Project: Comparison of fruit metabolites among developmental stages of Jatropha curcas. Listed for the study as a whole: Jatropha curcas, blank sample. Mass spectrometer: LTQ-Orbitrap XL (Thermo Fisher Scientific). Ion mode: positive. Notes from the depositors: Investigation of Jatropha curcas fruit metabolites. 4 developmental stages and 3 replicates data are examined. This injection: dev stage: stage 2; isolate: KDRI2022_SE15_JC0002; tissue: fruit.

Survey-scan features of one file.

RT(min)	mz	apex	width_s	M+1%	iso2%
6.96	201.993	1.3e5	16	-	-
6.96	295.024	1.2e5	15	-	-
6.96	248.124	1.2e5	13	-	-
6.96	164.055	9.4e4	7	-	-
6.96	415.102	9.1e4	7	-	-
6.99	270.118	4.1e5	32	9	-
6.99	222.061	3.9e5	8	9	-
6.99	101.060	3.1e5	7	-	-
6.99	117.055	3.1e5	10	-	-
6.99	336.140	2.0e5	10	-	-
6.99	278.087	1.6e5	8	-	-
6.99	381.060	1.5e5	8	-	-
6.99	385.092	1.3e5	8	-	-
6.99	334.065	1.1e5	20	-	-
6.99	372.150	1.1e5	8	-	-
6.99	355.081	1.1e5	7	-	-
6.99	395.166	8.2e4	7	-	-
6.99	251.034	7.9e4	12	-	-
6.99	312.070	7.8e4	7	-	-
6.99	177.034	7.3e4	20	-	-
6.99	221.023	7.2e4	13	-	-
6.99	297.058	6.8e4	20	-	-
7.02	319.161	4.8e5	12	13	-
7.02	238.639	3.1e5	8	-	-
7.02	404.140	9.4e4	27	-	-
7.02	365.084	6.9e4	12	-	-
7.02	260.197	6.9e4	10	-	-
7.05	351.069	6.2e5	8	11	17
7.05	295.102	5.2e5	10	-	-
7.05	230.990	4.9e5	7	-	-
7.05	118.050	4.1e5	8	-	-
7.05	188.066	3.8e5	8	-	-
7.05	325.043	3.3e5	7	-	-
7.05	543.132	2.3e5	8	-	-
7.05	352.087	2.0e5	8	-	-
7.05	130.602	1.9e5	10	-	-
7.05	313.113	1.8e5	8	-	-
7.05	622.219	1.5e5	7	-	-
7.05	308.097	1.4e5	7	-	-
7.05	326.108	9.2e4	10	-	-
